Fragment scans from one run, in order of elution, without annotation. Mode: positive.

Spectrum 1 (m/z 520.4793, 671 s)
++++ (>70%):
334.2718
+++ (30-70%):
335.2744
+ (<10%):
457.3832, 419.3305, 418.3275, 406.3670

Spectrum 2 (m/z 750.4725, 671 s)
++++ (>70%):
709.3793
+++ (30-70%):
711.3787, 710.3822
++ (10-30%):
712.3812
+ (<10%):
747.8453, 746.8402, 713.3843, 695.3466, 694.3542, 693.3472

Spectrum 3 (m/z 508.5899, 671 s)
++++ (>70%):
256.2631
+++ (30-70%):
469.3295, 284.2944
++ (10-30%):
506.7044, 506.3884, 489.8148, 472.2206, 470.3218, 452.4810, 441.2945, 438.2434, 426.1334, 414.7781, 409.9551, 405.3102, 389.2807, 369.3898, 340.3491, 337.1609, 313.8822, 285.3056, 257.2639, 257.1343, 256.3072, 243.9582, 173.0411, 155.0788, 130.1178

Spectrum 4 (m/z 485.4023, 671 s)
++++ (>70%):
483.3742
+++ (30-70%):
483.2674, 482.2662, 441.2932, 250.1141, 235.0939, 213.0288, 161.1320, 115.9877
++ (10-30%):
483.7772, 483.5583, 482.5564, 482.5234, 482.3183, 481.5385, 478.3122, 444.2886, 413.7720, 402.3227, 397.2927, 396.3610, 335.2888, 286.9485, 245.1190, 245.0567, 233.1176, 229.0787, 69.9833

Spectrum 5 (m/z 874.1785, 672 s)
++++ (>70%):
508.5426, 430.9093, 226.9503
+++ (30-70%):
871.5715, 498.8932, 495.5596, 455.3058, 438.5039, 428.2807, 414.2701, 362.9241
++ (10-30%):
872.1420, 871.1068, 728.8047, 702.8605, 657.4437, 634.8714, 594.4319, 509.5586, 457.1796, 441.3444, 393.2686, 370.2662, 365.2550, 233.1723, 230.1493, 214.1078, 117.0985

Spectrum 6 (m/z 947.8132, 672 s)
++++ (>70%):
485.3588
+++ (30-70%):
439.5057
++ (10-30%):
495.5684, 494.5663, 486.3548, 441.3026, 438.5022, 362.9227, 226.9495, 200.9577, 158.9660
+ (<10%):
943.7203, 780.2007, 742.4993, 674.8825, 640.7218, 564.2367, 541.8195, 524.8258, 520.4277, 485.2579, 478.0380, 464.5195, 437.1991, 430.9233, 294.9375, 239.9647, 137.0898

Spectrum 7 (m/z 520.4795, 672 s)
++++ (>70%):
334.2727
++ (10-30%):
335.2754
+ (<10%):
457.3866, 419.3333, 418.3294, 336.2756, 209.1518

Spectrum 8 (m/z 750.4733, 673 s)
++++ (>70%):
709.3801
+++ (30-70%):
711.3788, 710.3821
++ (10-30%):
712.3807
+ (<10%):
713.3792, 695.3456, 694.3466, 693.3506, 653.3102

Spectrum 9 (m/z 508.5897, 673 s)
++++ (>70%):
256.2599
+++ (30-70%):
506.5572, 439.1650, 354.3719, 340.3627, 332.2477, 285.3015, 284.2956, 263.1597
++ (10-30%):
506.6691, 470.3632, 470.3235, 469.3276, 468.3368, 467.3362, 465.5457, 441.2989, 373.7943, 371.1775, 351.3587, 346.2480, 312.3242, 294.9294, 283.1585, 256.2991, 254.2831, 142.0555, 107.9694

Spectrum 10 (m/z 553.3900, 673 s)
++++ (>70%):
497.2787
+++ (30-70%):
508.5423, 498.2823
++ (10-30%):
551.3554, 550.6268, 509.5494, 441.2189
+ (<10%):
551.6339, 539.2922, 519.3082, 515.3004, 510.5415, 509.6165, 501.2363, 499.2824, 497.5094, 485.3453, 465.2510, 442.2162, 353.7952, 326.3519, 298.3434, 284.9127, 281.0159, 254.2990, 226.9508, 199.0979, 157.1129

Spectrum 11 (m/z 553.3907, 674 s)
++++ (>70%):
497.2791
+++ (30-70%):
508.5443, 498.2810
++ (10-30%):
551.3519, 509.5478, 441.2125
+ (<10%):
551.6200, 551.5636, 550.6274, 538.3151, 510.5504, 509.3251, 499.2829, 485.2983, 483.2398, 482.1948, 477.3343, 471.2965, 456.3113, 442.2194, 440.1461, 399.3192, 385.1577, 284.2863, 227.9539, 226.9497, 222.9843, 208.1025

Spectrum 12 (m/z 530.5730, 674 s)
++++ (>70%):
226.9521
+++ (30-70%):
528.4385, 528.3986
++ (10-30%):
503.1903, 489.4943, 472.3859, 463.3693, 415.7791, 387.2501, 362.9283, 362.1132, 360.2900, 348.2908, 331.1769, 264.1908, 262.1729, 249.1681, 234.1463, 227.9554, 225.0844, 222.1767, 207.1332, 201.1759, 199.2469, 166.0963, 165.1128, 158.9622, 149.1151

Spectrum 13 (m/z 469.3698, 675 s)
++++ (>70%):
466.5450, 310.3145
+++ (30-70%):
467.7947, 467.5482, 467.3945, 467.3557, 467.2587, 466.3237, 466.0100, 450.4563, 427.3347, 400.8119, 357.0335, 344.3068, 265.9631, 183.1490, 142.0201

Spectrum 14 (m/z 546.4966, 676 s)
++++ (>70%):
360.2862
++ (10-30%):
444.3446, 361.2919
+ (<10%):
544.5377, 544.4080, 543.4457, 508.5433, 481.2506, 475.2993, 446.3595, 445.3486, 417.7373, 406.2930, 382.8604, 362.3001, 346.2667, 332.2540, 262.1953, 238.1803, 235.1339, 209.1512, 207.1324, 207.0992, 185.8033, 164.0430, 145.9940, 129.0487, 114.0929

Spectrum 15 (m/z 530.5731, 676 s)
++++ (>70%):
226.9501
++ (10-30%):
528.4292, 528.2646, 503.4088, 456.3168, 433.3499, 407.3327, 404.2737, 363.1515, 362.9287, 349.3003, 348.2842, 295.3056, 294.9413, 241.1905, 222.1825, 220.2171, 199.1710, 184.8875, 169.1496, 158.9669, 127.1072, 114.0881
+ (<10%):
528.4818, 491.3452, 372.2916, 227.1433, 216.9217

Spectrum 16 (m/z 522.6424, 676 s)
++++ (>70%):
505.3609, 334.2685
+++ (30-70%):
520.5852, 520.3503, 407.3686, 406.3641, 320.8701, 271.3203, 184.8868, 114.0907
++ (10-30%):
520.4272, 519.8302, 490.8115, 473.3291, 456.8303, 455.2978, 409.3838, 408.3777, 408.2852, 375.2774, 338.3099, 331.2709, 270.3170, 217.0918, 211.1018, 185.8946, 151.1488, 137.0550

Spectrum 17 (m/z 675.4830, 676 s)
++++ (>70%):
673.5059, 401.9466, 363.2387, 226.9507
+++ (30-70%):
672.4185, 558.4801, 536.8748, 519.2496, 505.3263, 474.9629, 470.9377, 459.2678, 430.9503, 430.9148, 419.3007, 413.0725, 406.9431, 389.3284, 363.2800, 333.9569, 269.8591, 268.9412, 263.1695, 263.1307, 232.9114, 203.9830, 161.1221, 114.1349

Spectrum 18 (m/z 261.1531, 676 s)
++++ (>70%):
259.2876, 259.0851, 179.0006, 141.8185
+++ (30-70%):
133.0814

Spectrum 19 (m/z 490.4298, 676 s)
++++ (>70%):
430.3649
+++ (30-70%):
431.3698
++ (10-30%):
488.3320, 432.3694, 423.2939, 392.3111, 391.3079, 270.3196, 242.2845
+ (<10%):
487.3239, 402.1317, 393.3402, 376.2759, 354.8031, 349.2797, 349.2534, 348.2879, 336.7997, 332.2901, 331.2787, 314.1472, 307.2470, 307.2191, 306.1457, 304.2640, 272.1493, 195.0885, 110.9553

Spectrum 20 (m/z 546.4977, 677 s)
++++ (>70%):
360.2880
++ (10-30%):
361.2912
+ (<10%):
544.5389, 446.3582, 445.3482, 444.3427, 388.3201, 363.3079, 362.2988, 332.2570, 209.1526, 207.1360, 206.1113, 153.0490, 137.0566

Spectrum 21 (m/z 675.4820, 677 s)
++++ (>70%):
673.5050, 672.5065, 672.4032, 226.9498
+++ (30-70%):
672.7957, 640.4199, 609.0782, 605.4098, 541.3511, 538.2770, 491.3579, 463.4138, 401.9310, 401.3295, 401.1900, 394.3580, 362.9349, 325.2167, 291.9496, 270.9749, 229.1421, 224.0760, 207.1472, 200.9471, 183.1460, 161.1473, 158.9651, 115.0765

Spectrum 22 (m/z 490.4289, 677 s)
++++ (>70%):
430.3651
+++ (30-70%):
431.3665
++ (10-30%):
242.2828
+ (<10%):
488.3307, 487.3356, 447.3396, 433.3867, 432.3776, 424.2945, 423.2956, 406.2959, 392.3123, 391.3015, 378.7782, 376.2796, 349.2928, 348.2859, 330.2481, 304.2620, 278.1738, 270.3130, 246.1882, 227.0688, 195.0872, 152.0724, 149.0265, 135.0608, 90.9797

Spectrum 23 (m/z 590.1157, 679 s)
++++ (>70%):
588.4608
+++ (30-70%):
587.4507, 586.4529, 528.4390
++ (10-30%):
587.5408, 583.4010, 582.7344, 570.4086, 545.3562, 530.4391, 529.4454, 525.2925, 524.8323, 523.3716, 509.5529, 498.4267, 475.3839, 473.3828, 456.8392, 430.3656, 415.3731, 414.3764, 413.3576, 412.3558, 362.9280, 325.2151, 226.9530, 158.9592

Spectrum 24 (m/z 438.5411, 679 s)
++++ (>70%):
436.2292
+++ (30-70%):
436.4184, 435.2322, 434.8129, 390.8215, 371.1602, 369.2215, 359.3456, 348.7333, 330.9698, 306.9013, 303.1093, 269.2249, 260.2232, 243.2810, 226.9510, 214.2537, 209.0765, 198.9966, 193.1086, 186.8965, 113.0529

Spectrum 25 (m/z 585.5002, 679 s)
++++ (>70%):
583.4329, 582.9035, 528.4352, 473.3844
+++ (30-70%):
583.6260, 582.3940, 556.2568, 530.3994, 529.4379, 529.3810, 516.3595, 487.3206, 467.8110, 447.2762, 412.3462, 409.7698, 408.3972, 371.7421, 371.2319, 358.3277, 351.2278, 331.2270, 311.9460, 311.2995, 258.2334, 252.1958, 215.1458, 170.0123

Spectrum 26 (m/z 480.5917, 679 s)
++++ (>70%):
478.4254, 448.3712, 444.3012, 441.2981
+++ (30-70%):
478.7938, 477.2273, 443.3199, 442.3024, 433.3373, 413.2661, 403.3013, 375.3077, 343.1291, 339.3461, 335.1686, 333.2565, 332.2456, 278.8778, 270.8830, 270.3199, 252.8820, 240.2638, 228.2691, 199.2241, 159.0746, 116.1014, 109.0203, 90.9740

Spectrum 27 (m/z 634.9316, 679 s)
++++ (>70%):
430.9123, 226.9506, 158.9630
+++ (30-70%):
362.9277
++ (10-30%):
633.4100, 632.4989, 632.4507, 590.4039, 590.0536, 569.8099, 569.3105, 545.3878, 510.5600, 498.8962, 433.3078, 431.9087, 401.9345, 363.9250, 361.2533, 341.2552, 339.3351, 318.2519, 309.2557, 294.9410, 266.0017, 255.2899, 223.0925, 221.1185

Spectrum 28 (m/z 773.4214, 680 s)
++++ (>70%):
226.9501
+++ (30-70%):
498.8983, 417.0064
++ (10-30%):
771.4885, 770.8444, 634.8817, 566.8879, 499.8970, 473.0715, 433.3039, 362.9225, 346.1553, 280.2323, 158.9672
+ (<10%):
770.6349, 474.0790, 444.2973, 434.9419, 430.9124, 424.8036, 402.2066, 401.9478, 371.1708, 332.1587, 240.0697, 150.0276, 147.1190, 105.0712

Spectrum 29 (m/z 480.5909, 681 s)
++++ (>70%):
441.2933
+++ (30-70%):
461.4323, 448.3420, 448.2704, 443.3463, 440.0036, 433.3163, 413.2704, 405.3239, 380.2787, 375.3041, 372.1634, 371.1670, 362.2680, 333.2655, 326.8770, 326.0643, 277.1624, 273.7404, 256.2998, 253.1481, 233.9420, 230.9351, 209.0393, 207.0986, 194.1417, 166.0909, 107.9652

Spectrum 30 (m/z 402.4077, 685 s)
++++ (>70%):
150.0901, 129.9874
+++ (30-70%):
400.3211, 400.2678, 398.0989, 387.3595, 345.1786, 344.1441, 339.9004, 333.2589, 333.1172, 315.1886, 283.2574, 266.9767, 259.0755, 254.1372, 247.1645, 226.9481, 200.9585, 152.0947, 149.9570, 132.0819, 107.0841

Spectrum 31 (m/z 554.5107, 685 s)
++++ (>70%):
508.5434
++ (10-30%):
552.6059, 551.8275, 509.5471, 256.2594, 226.9439
+ (<10%):
552.3585, 552.2889, 551.6324, 511.2489, 510.5495, 442.3029, 442.1314, 426.1339, 406.3675, 352.9012, 340.3665, 339.1779, 334.2442, 318.2097, 305.1783, 284.3266, 283.3160, 270.9980, 218.9254, 216.9217, 184.8902, 144.1411

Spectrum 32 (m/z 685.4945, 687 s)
++++ (>70%):
683.4304
++ (10-30%):
273.1912, 226.9538, 206.1171, 158.9645
+ (<10%):
683.3364, 682.4316, 681.5269, 642.8509, 616.3801, 571.3799, 571.3133, 548.9643, 520.6068, 514.3907, 484.5490, 432.9732, 390.3032, 386.1661, 358.1439, 327.0754, 301.2245, 294.9483, 207.0989, 174.0089, 159.2055, 155.0866, 148.1155

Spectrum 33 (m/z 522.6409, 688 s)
++++ (>70%):
418.3259
+++ (30-70%):
520.5845, 520.4319, 520.3228, 519.4071, 487.3422, 450.3116, 415.7509, 388.8695, 386.2054, 374.2991, 371.2367, 352.0049, 334.2883, 331.2773, 306.2409, 301.2409, 293.7928, 270.3254, 270.2764, 263.0148, 252.8748, 229.0702, 228.0842, 190.1228, 184.9121, 184.8882, 184.1794

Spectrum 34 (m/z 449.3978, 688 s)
++++ (>70%):
334.2703
+++ (30-70%):
447.2707, 348.2956
++ (10-30%):
447.7994, 447.3696, 447.3411, 447.2090, 434.4530, 419.4112, 406.9797, 383.0945, 382.0551, 381.2909, 381.0987, 349.2936, 320.9746, 311.1353, 307.6766, 295.2204, 246.1459, 243.9402, 242.2707, 226.9583, 214.2540, 207.0932, 175.9571, 159.9724, 107.9634

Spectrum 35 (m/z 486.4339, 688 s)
++++ (>70%):
482.7896, 456.3343, 430.3862, 406.2934, 392.1850, 348.9832, 332.2573, 331.1666, 303.1066, 265.9654, 226.9875, 226.9469, 210.0998, 209.0338, 199.1122, 182.0733, 161.0566, 133.0471, 118.0229
+++ (30-70%):
484.3453, 483.3428, 445.3769, 444.3023, 429.3169, 359.1918, 354.8672, 353.0535

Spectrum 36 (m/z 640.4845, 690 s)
++++ (>70%):
638.6655, 638.4828, 638.4400, 637.4691, 637.3710, 378.3307, 359.2632, 341.3257, 318.2421, 304.1815, 283.2659, 156.1691, 132.9828
+++ (30-70%):
638.1262, 574.4809, 559.3649, 556.4550, 555.3898, 507.4224, 507.1445, 432.0501, 333.2445, 332.3115, 226.9664, 206.1462, 204.1081, 197.9736, 106.9483

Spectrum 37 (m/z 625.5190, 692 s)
++++ (>70%):
622.4882, 587.9912, 340.3531, 311.2885
+++ (30-70%):
623.3867, 560.4753, 556.4682, 554.4606, 499.3837, 476.2687, 472.8956, 467.5615, 421.2668, 420.8892, 346.2699, 302.2403, 299.1550, 297.1652, 270.2447, 260.1655, 254.2797, 243.1693, 232.1403, 226.9532, 158.9670, 156.1738, 136.1129, 122.0933

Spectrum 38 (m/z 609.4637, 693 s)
++++ (>70%):
282.3138
+++ (30-70%):
607.4720, 607.3150, 607.2213, 606.6017, 606.4872, 606.3821, 605.4586, 604.8809, 577.3552, 575.3437, 573.3405, 540.8796, 520.6149, 520.5740, 453.3366, 436.3249, 416.0179, 380.2436, 356.0784, 355.0647, 267.1715, 239.0936, 237.1031, 226.9540, 221.0836, 201.9639, 200.9758

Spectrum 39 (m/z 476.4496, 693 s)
++++ (>70%):
360.2854
+++ (30-70%):
434.3356, 375.2846, 361.2977, 107.0488
++ (10-30%):
474.3110, 474.2542, 473.4839, 473.3427, 460.3810, 434.9417, 413.1812, 409.3712, 407.3281, 385.2273, 376.2877, 362.3246, 339.1226, 310.2295, 305.1049, 252.8754, 244.1230, 208.0992, 205.1241, 193.1169, 149.0565, 133.1019, 90.0878

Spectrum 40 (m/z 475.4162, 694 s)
++++ (>70%):
473.3393, 360.2879
+++ (30-70%):
473.3979, 473.2860, 472.5158, 472.4781, 472.3817, 460.4375, 433.3220, 418.8447, 409.1586, 404.9185, 376.2808, 374.2143, 363.3072, 361.2794, 334.2809, 320.8676, 281.9178, 277.2092, 243.9432, 226.9582, 200.9464, 183.1652, 163.0530, 135.0101, 134.0983, 133.9807

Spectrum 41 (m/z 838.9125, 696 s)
++++ (>70%):
226.9512
+++ (30-70%):
566.8858
++ (10-30%):
702.8615, 498.8915, 430.9160, 362.9258, 265.9631, 158.9637
+ (<10%):
772.5596, 771.4809, 768.5164, 757.0232, 637.9300, 627.0488, 575.3874, 567.9974, 541.3248, 510.3360, 483.2134, 457.2441, 334.1897, 301.2070, 252.9173, 240.2025, 227.9508, 200.9755, 156.8637, 131.0664

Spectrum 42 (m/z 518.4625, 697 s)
++++ (>70%):
456.3797, 417.3202, 357.2976
+++ (30-70%):
516.3987, 457.3842, 449.3117, 418.3252, 358.3042
++ (10-30%):
516.5096, 458.3868, 450.3112, 419.3298, 402.2958, 400.3220, 389.2859, 375.3050, 374.3024, 359.3106, 330.2726, 314.2432, 227.0776, 195.0865
+ (<10%):
403.2953, 332.2484, 319.2161, 264.1606, 226.9477, 148.0710

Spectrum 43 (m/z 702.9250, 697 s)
++++ (>70%):
430.9131, 226.9501
+++ (30-70%):
698.9802, 362.9240, 158.9637
++ (10-30%):
701.3940, 700.4611, 700.0281, 699.9833, 699.4872, 699.1648, 670.9496, 669.9612, 665.4340, 566.8901, 535.5056, 498.9014, 494.5773, 400.3170, 335.2599, 333.2877, 332.2573, 290.1679, 206.1087, 142.0792
+ (<10%):
265.9694, 194.1195, 136.0665

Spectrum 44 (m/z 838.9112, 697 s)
++++ (>70%):
226.9500
+++ (30-70%):
702.8590, 566.8985, 430.9120, 362.9231
++ (10-30%):
771.5176, 770.8359, 634.8738, 567.9067, 455.3113, 158.9623
+ (<10%):
704.8887, 636.4323, 605.9067, 533.3937, 495.5579, 494.5571, 456.3121, 429.8846, 422.9392, 342.1935, 333.1351, 330.1956, 272.9342, 243.9366, 227.8545, 147.0756, 107.9631

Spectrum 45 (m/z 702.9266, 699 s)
++++ (>70%):
430.9127, 226.9510
+++ (30-70%):
498.8973, 158.9639
++ (10-30%):
701.4221, 701.3867, 700.5505, 700.4999, 699.5007, 698.9886, 636.4913, 634.8796, 566.8940, 431.9219, 400.3129, 362.9253, 332.2539, 290.1708, 263.1259, 248.1795, 237.1219, 227.9519, 205.0846, 161.0818
+ (<10%):
416.2256, 391.3811, 291.2227, 233.1225

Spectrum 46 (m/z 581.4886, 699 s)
++++ (>70%):
579.3464
+++ (30-70%):
578.5067, 578.4374, 447.8876, 419.2764, 401.1826, 383.2890, 379.3793, 377.2580, 362.9391, 333.2773, 331.1696, 311.9214, 290.2454, 283.3177, 261.1170, 255.1028, 245.0603, 243.1852, 242.8626, 235.1342, 230.9324, 228.9586, 226.9540, 199.0925, 195.0887, 181.0809, 158.9682

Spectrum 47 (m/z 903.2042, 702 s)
++++ (>70%):
770.8534, 430.9111
+++ (30-70%):
901.6387, 901.1500, 900.1923, 899.6132, 838.8462, 702.8603, 634.8804, 566.8844, 498.9030, 494.5578, 362.9279, 226.9518
++ (10-30%):
900.6595, 894.9885, 894.6833, 802.8454, 736.8311, 567.9221, 495.5706, 441.3623, 331.2192, 325.0594, 296.2609, 294.9401, 179.0621, 167.1060

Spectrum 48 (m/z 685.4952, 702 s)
++++ (>70%):
683.4340
+++ (30-70%):
683.5231
++ (10-30%):
621.4554, 619.9134, 590.3791, 552.3411, 549.2584, 547.2918, 517.3879, 515.7640, 463.2905, 432.0794, 409.2594, 406.2814, 385.1891, 358.3022, 320.8736, 313.1395, 272.1890, 267.1559, 263.1181, 234.1190, 226.9512, 216.8897, 179.0914, 158.9628, 117.0902, 110.8632

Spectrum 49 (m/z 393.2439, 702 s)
++++ (>70%):
391.1531, 158.9643
+++ (30-70%):
391.2121, 390.3859, 354.3768, 256.9627, 226.9534, 200.2005, 198.0857, 195.1250, 187.0100, 171.9020, 160.9683, 159.9699, 159.1228, 144.0815

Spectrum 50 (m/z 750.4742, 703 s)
++++ (>70%):
709.3808
+++ (30-70%):
711.3827, 710.3812
++ (10-30%):
746.8432, 712.3798
+ (<10%):
748.6050, 747.8500, 747.5507, 713.3876, 695.3965, 694.3478, 693.3408, 684.4373, 615.4651, 495.5809, 494.5579, 447.8994, 441.2880, 430.9137, 408.3047, 361.0642, 323.2563, 276.1559, 226.9520, 172.1182, 158.9645, 149.0225, 139.1152

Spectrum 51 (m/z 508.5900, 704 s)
++++ (>70%):
506.4200, 256.2606, 226.9480
+++ (30-70%):
506.5368, 505.3458, 505.2272, 474.2036, 464.5325, 462.3346, 461.3722, 447.3520, 424.2703, 419.2349, 397.0548, 373.1709, 322.0015, 313.3360, 311.9319, 306.8944, 284.2919, 270.9977, 210.1253, 206.8694, 181.1208, 170.1941, 169.1208, 116.1121, 109.0598

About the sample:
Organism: Cyanobacteria
Acquired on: maXis
Preparation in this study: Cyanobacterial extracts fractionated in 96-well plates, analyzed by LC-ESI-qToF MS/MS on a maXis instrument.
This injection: method: LC-ESI-qToF MS/MS, maXis
Project: Cyanobacteria
Repository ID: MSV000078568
